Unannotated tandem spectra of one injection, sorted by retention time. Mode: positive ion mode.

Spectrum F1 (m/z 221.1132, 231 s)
<pre>
98.0290  9
105.0339  9
116.9210  8
130.9997  9
142.9633  6
145.0663  9
153.0624  7
155.9297  8
162.1302  6
192.0095  7
211.0578  7
211.1315  18
215.0836  8
221.1153  100
</pre>

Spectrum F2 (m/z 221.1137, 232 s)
<pre>
79.0174  4
100.9879  5
116.0694  6
149.0222  6
149.0578  6
161.0606  5
162.9750  3
185.0928  8
186.9854  5
202.1012  4
212.0968  5
214.9310  8
221.1164  100
</pre>

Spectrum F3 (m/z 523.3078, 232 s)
<pre>
86.0977  11
102.0502  5
110.0708  11
117.0698  7
198.1099  5
294.1820  9
295.1742  5
310.2376  5
486.4589  6
498.4873  10
503.3058  5
521.1037  6
521.2990  6
523.3074  100
</pre>

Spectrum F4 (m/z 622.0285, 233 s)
<pre>
84.0430  6
84.0812  5
102.0531  6
129.1001  8
183.1494  5
187.0753  5
213.0812  5
225.9309  5
246.9171  5
292.9336  5
351.9695  6
477.9817  8
620.0241  5
622.0283  100
</pre>

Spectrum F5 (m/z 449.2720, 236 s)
<pre>
120.0835  4
129.1059  7
147.1143  4
156.0741  4
159.1122  3
186.8167  5
190.0670  4
223.1311  4
247.1649  4
274.1516  4
418.8256  5
446.8491  5
447.2545  13
449.2704  100
</pre>

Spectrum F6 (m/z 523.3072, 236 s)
<pre>
102.0554  14
120.0801  9
240.1328  10
255.2099  7
291.1461  9
364.9742  7
403.8708  8
431.1331  7
445.8918  7
464.9851  14
486.6719  8
487.7613  7
521.4471  11
523.3046  100
</pre>

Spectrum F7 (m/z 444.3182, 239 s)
<pre>
89.0601  79
101.0609  13
103.0764  40
133.0848  30
147.0999  41
161.1187  28
181.0926  14
191.1316  15
235.1512  17
249.1671  20
278.8917  12
352.2425  15
427.2877  100
444.3191  37
</pre>

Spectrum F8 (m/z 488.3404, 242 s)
<pre>
86.0958  29
89.0621  40
103.0765  25
133.0856  100
157.1004  26
161.1164  29
249.1765  23
300.0669  21
325.1611  20
471.3158  49
485.3124  24
486.2165  25
486.2657  24
488.3411  29
</pre>

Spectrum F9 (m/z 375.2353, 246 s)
<pre>
78.0816  4
105.0894  4
143.0836  3
163.0864  4
187.0739  4
194.0741  4
200.0797  4
205.0772  4
207.1398  4
264.0556  4
290.1062  5
366.1785  4
373.2238  16
375.2395  100
</pre>

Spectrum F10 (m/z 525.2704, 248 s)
<pre>
84.0439  23
84.0826  23
129.1010  23
142.0805  24
157.0925  24
187.1066  58
195.1142  29
253.1954  30
297.0375  23
313.2196  67
314.2211  27
331.2262  100
332.2328  44
349.2432  23
</pre>

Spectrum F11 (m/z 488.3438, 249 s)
<pre>
89.0586  37
131.0181  27
175.0059  100
177.1132  34
193.0134  30
211.0266  50
229.0395  61
293.1976  27
329.0671  27
330.0729  25
347.0774  99
348.0895  48
471.3182  50
486.3060  33
</pre>

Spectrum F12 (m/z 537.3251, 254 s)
<pre>
81.0325  4
182.0830  9
183.1453  5
217.1524  5
234.0712  4
283.0545  5
305.1534  4
324.6714  6
344.9826  4
402.9169  4
504.4426  5
535.3201  25
535.7661  4
537.3251  100
</pre>

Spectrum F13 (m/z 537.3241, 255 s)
<pre>
89.0599  5
136.0748  5
137.0243  5
156.0732  4
161.1118  4
217.0766  5
284.1925  5
341.9711  5
482.1231  4
498.6930  5
507.5079  7
533.8777  5
535.3046  11
537.3267  100
</pre>

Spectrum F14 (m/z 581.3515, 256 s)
<pre>
84.0462  8
86.0965  9
110.0685  11
129.1000  7
157.1350  5
171.0798  4
240.1339  5
508.9893  4
528.3118  4
569.8325  5
572.3177  4
575.6997  4
579.5000  5
581.3512  100
</pre>

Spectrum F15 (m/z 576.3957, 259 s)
<pre>
89.0601  87
133.0870  100
136.0751  25
148.1055  20
191.1281  30
235.1536  27
460.9960  23
463.2770  21
535.0142  22
554.1232  23
559.3763  41
573.4940  34
573.6867  24
576.4012  91
</pre>

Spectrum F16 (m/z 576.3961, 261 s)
<pre>
86.0966  76
87.0444  56
124.0387  57
133.0838  100
181.1021  59
265.1494  56
339.7112  56
545.8270  64
552.1264  53
559.3653  56
559.7562  62
569.9638  54
573.2808  53
573.3662  61
</pre>

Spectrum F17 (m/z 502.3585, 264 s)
<pre>
89.0608  47
101.0583  27
103.0745  33
133.0839  21
147.1012  50
205.1433  53
219.1575  37
240.1273  20
249.1732  42
315.2120  22
462.0715  21
485.3337  65
486.3263  57
502.3531  100
</pre>

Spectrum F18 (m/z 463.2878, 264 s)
<pre>
119.0877  4
139.0065  4
143.0420  4
145.1050  5
173.1111  4
185.0954  4
203.0714  9
253.1363  5
288.1611  10
325.0834  5
438.2745  5
461.1602  5
461.2732  15
463.2867  100
</pre>

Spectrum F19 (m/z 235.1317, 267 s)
<pre>
101.0960  13
109.1019  18
113.9639  12
119.0842  12
125.0981  12
136.0766  12
146.0329  14
156.0329  13
191.0215  13
192.0080  11
195.0691  12
200.0735  17
219.0540  11
235.1315  100
</pre>

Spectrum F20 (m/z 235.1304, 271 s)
<pre>
125.9993  7
131.0000  6
148.0772  6
161.0392  10
161.0908  9
175.1160  7
186.0537  6
186.0720  8
192.9434  6
193.0909  7
203.0257  8
216.8611  6
217.0728  6
235.1322  100
</pre>

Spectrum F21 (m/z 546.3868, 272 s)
<pre>
86.0953  37
89.0606  79
101.0567  22
133.0852  26
147.1034  63
161.1192  21
191.1282  43
205.1448  24
249.1693  34
293.1931  26
365.2570  27
529.3618  100
530.3636  28
546.3819  98
</pre>

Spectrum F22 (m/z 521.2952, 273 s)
<pre>
101.0614  11
113.0612  11
151.1176  12
188.1600  11
325.1193  10
339.0841  12
347.2604  12
356.9865  10
394.2321  11
417.2056  10
437.2986  11
447.3414  11
482.2134  13
521.2943  100
</pre>

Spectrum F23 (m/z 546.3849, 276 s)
<pre>
86.0971  54
89.0574  94
103.0755  63
117.0562  45
133.0852  71
192.1297  42
205.1449  44
209.1515  40
224.1578  45
293.2074  52
340.6893  38
373.2348  38
416.2991  38
546.3823  100
</pre>

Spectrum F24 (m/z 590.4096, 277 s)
<pre>
89.0583  28
101.0616  12
104.1056  18
117.0533  9
132.1049  9
133.0852  20
177.1111  9
184.0735  100
205.1452  17
519.1859  12
573.3845  39
574.3707  12
582.4625  12
590.4102  62
</pre>

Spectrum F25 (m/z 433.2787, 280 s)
<pre>
84.0802  10
89.0586  15
137.0938  9
149.0229  9
195.0514  9
224.9265  10
245.2326  9
294.1158  10
348.1806  9
403.2056  14
417.2589  9
431.2150  18
431.2558  14
433.2790  100
</pre>

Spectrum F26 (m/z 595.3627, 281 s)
<pre>
104.1082  36
120.0820  21
173.0878  6
184.0720  86
185.0776  6
399.9958  7
519.7314  7
558.3243  6
574.3112  7
576.3258  20
577.3382  9
592.3188  9
593.3455  7
595.3663  100
</pre>

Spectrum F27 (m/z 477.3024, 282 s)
<pre>
102.0540  4
112.0742  7
129.1008  6
184.0754  5
215.0688  18
255.2155  4
269.1936  4
300.1626  6
303.1944  5
341.9272  4
404.4818  4
439.2010  4
474.2874  6
477.3049  100
</pre>

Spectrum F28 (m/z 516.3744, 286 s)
<pre>
84.0799  72
85.0663  56
103.0749  61
147.1022  59
175.1288  75
249.1730  72
258.0834  53
383.2599  53
439.2455  50
499.3046  59
499.3570  100
511.4698  56
514.3052  59
516.3710  89
</pre>

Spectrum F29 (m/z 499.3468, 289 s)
<pre>
89.0583  60
102.0568  19
103.0778  100
145.1104  20
159.1094  19
161.1191  51
249.0761  19
249.1729  19
261.1144  22
265.0817  19
334.8003  29
451.4896  22
464.2969  20
497.2415  20
</pre>

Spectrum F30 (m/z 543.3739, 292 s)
<pre>
84.0757  26
89.0590  31
103.0742  100
117.0900  33
147.1026  71
148.1062  30
161.1134  39
177.1082  26
186.1171  26
191.1271  27
205.1477  24
263.1857  21
498.4991  26
507.4904  28
</pre>

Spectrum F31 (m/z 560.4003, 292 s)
<pre>
89.0601  34
129.1052  31
147.1030  29
148.1043  33
158.9987  21
171.1266  23
173.0899  36
187.0733  26
249.1678  32
324.0368  18
433.2115  26
543.3643  51
558.3002  19
560.4028  100
</pre>

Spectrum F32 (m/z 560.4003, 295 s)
<pre>
89.0592  100
90.0640  47
117.1048  38
191.1256  58
205.1471  92
263.1874  41
307.2103  39
324.2456  40
386.2836  40
444.0862  47
495.4796  39
521.6437  43
543.3852  45
560.3983  95
</pre>

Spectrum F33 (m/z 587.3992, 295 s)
<pre>
103.0757  56
104.0783  17
125.0020  17
143.1077  15
147.1009  18
184.0736  100
205.1459  14
210.1426  17
242.7850  14
412.2701  15
463.2234  18
470.7214  17
556.3037  16
584.3620  44
</pre>

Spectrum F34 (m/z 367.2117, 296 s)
<pre>
83.0498  22
121.0650  30
125.0561  26
126.0081  24
149.0588  39
151.0769  24
163.1110  62
169.1055  41
234.2273  23
315.1945  39
349.2066  30
365.1905  25
365.2453  28
367.2091  100
</pre>

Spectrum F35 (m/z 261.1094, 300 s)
<pre>
91.0532  12
101.0593  12
107.0458  12
138.1404  12
140.9856  14
157.1246  13
169.0880  21
176.9811  15
181.0852  13
186.9845  13
204.0957  13
210.0865  16
259.1592  13
261.1113  100
</pre>

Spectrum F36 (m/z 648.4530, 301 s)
<pre>
103.0764  48
129.1048  20
140.0755  20
147.1007  37
191.1266  24
201.0460  17
218.9352  15
235.1544  22
433.3502  16
439.3118  18
631.4236  26
641.2750  18
645.3430  38
648.4478  100
</pre>

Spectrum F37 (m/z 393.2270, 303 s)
<pre>
103.0459  18
107.0853  44
108.8892  17
113.0593  22
159.0446  16
189.1362  16
219.1418  15
233.1478  14
239.1341  14
239.1723  17
365.6950  16
373.2005  23
391.2107  100
393.2246  93
</pre>

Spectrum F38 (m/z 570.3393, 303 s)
<pre>
81.0688  17
104.1081  31
125.0015  24
184.0741  100
185.0735  13
187.1066  11
355.2683  31
356.2650  13
443.1371  16
534.3337  11
552.3116  16
556.2964  14
568.3223  21
570.3365  48
</pre>

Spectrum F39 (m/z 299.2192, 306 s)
<pre>
119.0176  5
126.1008  5
142.0820  8
179.1132  7
182.1652  5
183.1056  6
225.1136  5
229.0819  5
252.1146  5
267.1746  7
271.1458  5
297.1150  5
297.2045  7
299.2197  100
</pre>

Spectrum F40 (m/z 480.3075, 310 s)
<pre>
110.0700  8
183.0693  5
210.1492  5
215.0664  9
217.1262  5
222.1266  5
263.1837  6
339.9900  6
407.2911  6
422.2474  6
434.2943  13
464.2697  6
478.1977  6
480.3051  100
</pre>

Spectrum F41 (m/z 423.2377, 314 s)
<pre>
89.0608  21
98.9891  8
133.0883  8
151.1156  9
162.1103  12
176.1258  7
209.1224  9
249.0534  7
283.1443  8
287.1374  9
341.1720  8
407.2918  9
421.2257  26
423.2384  100
</pre>

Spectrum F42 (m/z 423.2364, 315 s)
<pre>
89.0598  14
147.1015  14
157.1111  8
177.1165  9
184.0755  13
185.0988  10
189.1135  9
199.1275  10
265.1021  12
297.1837  13
403.2234  10
406.3115  10
421.2277  18
423.2364  100
</pre>

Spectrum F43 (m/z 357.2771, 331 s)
<pre>
93.0712  13
105.0698  20
133.1011  18
145.0476  17
175.1491  15
176.1155  15
177.1297  18
187.1186  14
191.1039  22
195.1088  14
213.1087  13
275.1981  16
349.1823  14
357.2751  100
</pre>

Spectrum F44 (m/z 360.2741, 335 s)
<pre>
89.0615  8
102.0671  7
111.0794  8
131.0850  10
133.1111  7
145.0503  12
174.1032  7
177.0908  8
183.0702  9
237.1301  8
261.1494  8
298.9612  7
358.2688  8
360.2759  100
</pre>

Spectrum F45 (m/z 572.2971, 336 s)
<pre>
104.1071  31
124.9979  18
166.0697  5
176.9947  7
184.0731  100
185.0802  7
210.1019  5
248.1576  5
283.1065  5
284.1468  5
375.3136  5
400.2647  5
540.2979  10
558.3170  35
</pre>

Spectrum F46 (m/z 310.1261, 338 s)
<pre>
81.0708  11
121.1005  3
123.1196  21
141.0154  64
142.0198  4
184.0748  4
222.0859  4
250.1743  3
263.1276  60
264.1339  7
265.1315  5
273.1881  4
281.1492  4
310.1267  100
</pre>

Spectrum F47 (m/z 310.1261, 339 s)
<pre>
84.0456  4
123.0775  3
123.1160  54
140.9923  5
141.0151  72
143.0225  6
159.0966  3
184.0741  4
197.0461  4
222.0912  4
263.1264  74
264.1288  11
265.1024  5
310.1260  100
</pre>

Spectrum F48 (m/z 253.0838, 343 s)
<pre>
84.0396  11
125.0941  19
144.0546  17
149.1458  14
174.1338  13
181.0585  14
185.0957  12
187.1090  14
193.1145  11
195.1396  100
207.0808  13
207.1072  14
235.1305  41
235.2050  12
</pre>

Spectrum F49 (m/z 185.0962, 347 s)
<pre>
84.9622  10
116.9730  12
142.0765  17
143.0461  13
149.1384  10
154.0793  16
155.0521  11
155.0849  12
158.0714  16
161.9707  10
162.0416  13
170.0724  16
182.0673  12
185.0958  100
</pre>

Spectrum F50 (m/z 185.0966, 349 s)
<pre>
75.0262  30
93.0685  33
98.9692  32
98.9882  45
107.0835  28
116.9676  32
117.9747  33
126.9667  29
145.1245  33
154.0765  64
158.0678  31
164.9855  31
167.1064  28
170.0735  100
</pre>

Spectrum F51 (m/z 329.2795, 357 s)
<pre>
79.0565  11
85.0840  12
86.0972  16
95.0855  13
109.0651  11
131.0002  14
141.0892  17
151.1166  14
151.9749  12
153.0957  15
193.0975  12
270.1933  12
310.8285  15
329.2788  100
</pre>

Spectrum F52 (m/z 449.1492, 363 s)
<pre>
89.0608  5
163.0136  6
227.0489  8
246.1601  7
255.2097  7
264.1612  5
337.0222  63
338.0289  14
373.2845  6
393.0872  100
394.0834  19
409.1907  5
447.2854  11
449.1542  32
</pre>

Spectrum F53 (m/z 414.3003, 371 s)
<pre>
76.0386  47
89.0589  30
93.0699  36
105.0714  23
107.0861  23
122.1016  24
145.1002  38
149.1343  25
161.1299  21
203.1692  32
215.1827  26
323.2711  34
339.2729  21
414.3031  100
</pre>

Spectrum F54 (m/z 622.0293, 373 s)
<pre>
86.0982  7
104.1058  21
120.0840  6
184.0737  9
240.0998  9
245.9361  9
247.9318  6
269.9293  7
288.9320  6
331.9518  6
367.2473  7
539.9971  8
574.2935  6
622.0314  100
</pre>

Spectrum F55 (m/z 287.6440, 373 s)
<pre>
79.0556  22
95.0863  31
104.1042  24
124.9970  51
135.1174  21
180.9574  17
184.0741  100
212.1704  17
215.0525  20
215.1677  17
240.1012  44
270.1364  25
279.1357  17
285.1395  17
</pre>

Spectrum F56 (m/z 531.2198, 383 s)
<pre>
86.0967  4
104.1064  42
125.0009  7
166.0626  3
184.0737  100
185.0798  3
258.1092  3
355.1910  5
356.1943  2
485.2170  2
516.3140  2
531.2222  22
</pre>

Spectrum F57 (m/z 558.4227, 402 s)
<pre>
89.0582  22
101.0977  11
103.0745  11
104.1077  33
145.1219  20
147.1008  9
159.1369  32
184.0740  100
203.1674  19
541.3907  25
542.3268  22
543.3318  10
544.3394  31
558.4263  37
</pre>

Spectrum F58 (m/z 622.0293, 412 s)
<pre>
78.0663  4
89.0615  5
191.1219  4
225.1112  3
245.9309  3
269.9335  4
274.9376  3
282.0649  4
311.9467  5
477.9919  7
504.3093  3
540.0120  8
563.3677  4
622.0302  100
</pre>

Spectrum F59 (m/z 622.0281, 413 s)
<pre>
89.0574  7
103.0423  5
147.0984  6
184.0733  7
227.9273  9
229.9222  5
254.9254  5
269.9352  12
373.9599  6
477.9846  7
539.9985  7
562.2538  5
563.3663  5
622.0274  100
</pre>

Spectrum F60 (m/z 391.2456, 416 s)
<pre>
93.0678  6
147.1007  4
166.9815  4
171.0733  4
183.0769  5
184.0740  7
213.1164  4
227.1052  4
235.0884  4
255.1461  4
276.1704  4
389.2302  21
389.2874  4
391.2473  100
</pre>

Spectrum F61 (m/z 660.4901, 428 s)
<pre>
83.0840  10
89.0610  11
101.0950  17
133.0883  9
147.1049  15
159.1397  26
184.0749  13
191.1304  9
203.1624  11
209.1324  9
261.2037  11
643.4562  19
644.4694  8
660.4903  100
</pre>

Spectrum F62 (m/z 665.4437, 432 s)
<pre>
95.0832  2
133.0858  4
243.1285  2
253.1608  1
259.1418  2
282.2782  26
283.2805  4
300.2893  10
301.2884  2
361.2702  3
433.7509  1
661.4858  1
662.4963  3
665.4422  100
</pre>

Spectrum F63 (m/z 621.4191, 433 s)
<pre>
89.0588  5
103.0730  2
104.1115  2
131.0001  2
133.0874  6
147.1016  2
184.0741  2
289.9404  2
455.9843  2
540.0129  2
602.0426  2
618.3845  2
619.4693  2
621.4210  100
</pre>

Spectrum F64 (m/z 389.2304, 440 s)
<pre>
93.0719  7
94.0631  4
149.1367  4
159.0928  5
163.0149  4
184.0720  9
215.1082  5
229.0263  4
261.2222  8
315.2286  4
339.1745  4
353.2669  5
387.2152  6
389.2310  100
</pre>

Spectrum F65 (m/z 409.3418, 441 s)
<pre>
81.0692  11
84.0801  55
120.0910  6
130.0858  16
138.0225  6
147.1138  14
157.0883  7
184.0749  22
243.1036  9
254.9506  6
276.1431  16
396.8441  6
407.2488  13
409.3418  100
</pre>

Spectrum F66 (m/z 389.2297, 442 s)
<pre>
117.0708  4
137.0988  5
140.0959  5
149.0228  6
175.1444  7
184.0741  13
185.0569  5
219.1012  6
303.1761  5
353.2674  5
387.1880  5
387.2188  7
387.2513  9
389.2300  100
</pre>

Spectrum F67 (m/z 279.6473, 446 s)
<pre>
86.0951  33
104.1081  20
118.9207  13
124.9993  28
136.9316  12
162.9459  21
166.0624  13
180.9561  14
181.0267  19
184.0741  89
192.9601  9
221.0814  7
240.1000  100
258.0430  9
</pre>

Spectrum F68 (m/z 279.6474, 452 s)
<pre>
86.0960  13
104.1060  30
112.9905  13
118.9204  15
124.9995  11
131.0025  8
136.9311  15
149.0232  100
162.9462  11
167.0383  15
180.9574  15
184.0733  43
198.9688  9
240.0995  13
</pre>

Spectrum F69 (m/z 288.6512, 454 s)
<pre>
86.0955  20
95.0863  23
104.1060  32
124.9999  24
131.0015  22
151.0168  15
154.9598  15
184.0721  100
191.0042  15
237.9961  38
240.0016  28
240.1008  64
256.0008  48
272.9904  26
</pre>

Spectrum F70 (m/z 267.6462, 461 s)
<pre>
86.0957  46
95.0875  8
104.1076  9
112.9898  8
118.9182  25
125.0019  32
131.0019  11
136.9286  16
154.9407  15
162.9456  26
184.0735  74
185.0779  6
240.1014  100
241.1010  13
</pre>

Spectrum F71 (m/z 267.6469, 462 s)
<pre>
86.0977  19
98.9670  8
104.1064  24
118.9204  8
121.0166  8
124.9989  24
136.9306  20
162.9464  23
180.9587  15
181.0244  19
184.0737  81
198.9685  11
222.0247  8
240.0996  100
</pre>

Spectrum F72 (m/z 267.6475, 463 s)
<pre>
86.0956  36
112.9920  12
118.9199  20
125.0003  27
136.9312  18
162.9489  14
166.0596  11
167.0427  15
180.9560  12
181.0274  15
184.0732  100
240.0323  15
240.0996  71
241.1042  10
</pre>

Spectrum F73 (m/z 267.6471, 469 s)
<pre>
86.0941  18
104.1079  28
110.9815  12
112.9915  68
118.9208  50
121.0189  13
136.9295  12
154.9415  12
162.9453  42
166.0593  14
167.0447  16
180.9563  37
184.0762  100
198.9675  28
</pre>

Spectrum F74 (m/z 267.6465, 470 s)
<pre>
86.0948  15
104.1055  26
112.9905  17
114.9611  16
118.9148  20
125.0931  13
130.9970  15
136.9270  16
162.9497  16
167.0219  15
169.9290  18
184.0753  100
216.1800  16
216.9760  14
</pre>

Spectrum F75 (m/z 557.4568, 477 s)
<pre>
89.0593  22
101.0976  9
103.0761  12
129.0884  11
147.0974  10
177.1122  11
184.0726  11
259.1719  9
279.1792  13
397.3397  9
521.4390  15
528.3344  17
539.4464  18
557.4554  100
</pre>

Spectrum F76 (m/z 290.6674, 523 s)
<pre>
79.0035  32
93.0647  36
104.1076  32
116.9864  30
118.9222  29
138.0500  31
149.0107  35
156.0281  25
184.0716  100
187.9029  25
193.1980  25
213.1680  34
215.1760  35
258.0486  32
</pre>

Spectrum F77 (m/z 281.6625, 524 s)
<pre>
104.1052  33
112.9903  18
124.9984  22
131.0035  24
136.9332  29
158.0388  18
162.9447  17
166.0661  12
167.0458  19
181.0262  13
184.0737  100
192.9525  20
228.9755  17
244.0254  14
</pre>

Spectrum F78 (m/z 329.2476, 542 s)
<pre>
77.0045  9
117.0698  9
119.0854  10
131.0879  13
145.1007  11
149.1315  10
157.1028  9
171.1176  14
199.1470  10
201.1607  11
259.1702  10
269.2257  10
311.2396  10
329.2465  100
</pre>

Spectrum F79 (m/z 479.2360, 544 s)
<pre>
89.0604  14
123.1144  16
125.0011  13
141.0201  14
184.0736  100
263.1269  42
264.1230  10
310.1242  23
385.2348  14
432.2324  13
463.3423  16
477.2790  20
477.3200  29
479.2350  78
</pre>

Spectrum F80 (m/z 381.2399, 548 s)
<pre>
109.0990  2
117.0693  4
121.0623  2
123.0410  2
133.0992  3
165.1254  2
184.0717  2
187.1102  2
193.0821  3
258.1521  2
291.2144  2
321.2427  2
379.2851  3
381.2413  100
</pre>

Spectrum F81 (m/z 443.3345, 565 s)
<pre>
89.0614  2
95.0840  2
109.1003  2
174.9849  2
177.1660  2
184.0739  16
195.0332  2
229.0008  2
297.1581  2
377.2704  2
404.1397  2
406.3426  2
441.2411  2
443.3350  100
</pre>

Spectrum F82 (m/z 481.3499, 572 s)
<pre>
155.0092  4
184.0738  8
331.2645  4
337.2347  5
339.2505  12
340.2517  5
341.2980  3
419.2574  3
429.3455  3
447.3438  3
478.3508  4
479.2062  4
479.3371  13
481.3514  100
</pre>

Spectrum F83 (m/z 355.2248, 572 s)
<pre>
81.0693  3
93.0697  2
98.0664  2
117.0710  2
131.0856  2
137.0956  3
157.1014  2
184.0759  2
185.0788  2
221.1314  2
227.1909  2
291.2138  2
353.3103  2
355.2234  100
</pre>

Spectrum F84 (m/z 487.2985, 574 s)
<pre>
103.0776  9
184.0732  44
263.0471  73
264.0541  14
299.2603  21
319.1111  80
320.1136  19
375.1707  100
376.1711  29
431.2355  89
432.2373  21
485.2698  9
485.3105  9
487.2975  71
</pre>

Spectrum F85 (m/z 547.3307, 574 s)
<pre>
89.0594  6
147.1004  6
184.0728  16
263.0475  46
319.1087  42
320.1160  9
375.1727  87
376.1799  24
431.2354  41
432.2412  15
487.2989  100
488.3016  24
489.3026  6
509.2776  12
</pre>

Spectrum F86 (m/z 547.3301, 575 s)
<pre>
89.0594  9
184.0747  10
263.0465  59
264.0494  10
319.1099  54
320.1130  7
375.1722  100
376.1736  31
431.2344  40
432.2394  11
487.2961  96
488.2990  35
489.3073  10
509.2773  8
</pre>

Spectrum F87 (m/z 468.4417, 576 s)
<pre>
102.0932  2
123.1182  3
184.0743  9
311.2937  20
312.2974  7
328.3219  8
368.3518  27
369.3586  10
403.3582  5
404.3655  3
415.3654  2
431.3520  6
466.3020  3
468.4413  100
</pre>

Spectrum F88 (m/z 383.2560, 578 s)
<pre>
109.0999  2
111.1166  2
117.0701  3
119.0840  2
135.1178  3
155.0847  2
157.0970  2
184.0739  4
191.0116  2
199.1149  2
215.1777  2
237.1159  2
269.8539  3
383.2560  100
</pre>

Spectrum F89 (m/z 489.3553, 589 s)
<pre>
133.0874  3
181.1030  3
184.0748  10
263.0475  11
264.0432  3
319.1134  12
375.1719  10
376.1746  3
431.2374  18
432.2413  3
473.3625  4
487.2992  12
487.3380  14
489.3543  100
</pre>

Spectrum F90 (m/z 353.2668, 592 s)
<pre>
117.0734  1
121.0998  1
131.0875  1
141.0993  1
176.9851  1
179.1085  1
184.0728  10
209.0791  1
221.0824  1
229.0409  1
264.2720  3
331.2990  1
351.2289  15
353.2669  100
</pre>

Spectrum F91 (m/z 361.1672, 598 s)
<pre>
140.9861  39
143.0014  31
154.9991  32
170.9944  31
181.0152  29
185.0135  44
189.0105  36
211.0268  51
229.0340  49
251.0548  32
263.0575  44
265.0657  33
359.1617  35
361.1687  100
</pre>

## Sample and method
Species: Homo sapiens
Instrument: maXis 4G
Preparation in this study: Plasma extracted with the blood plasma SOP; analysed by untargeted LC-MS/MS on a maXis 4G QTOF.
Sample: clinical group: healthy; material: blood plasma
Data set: Nobel twin study blood plasma
Keywords: blood, serum, twins, NAFLD, Cirrhosis
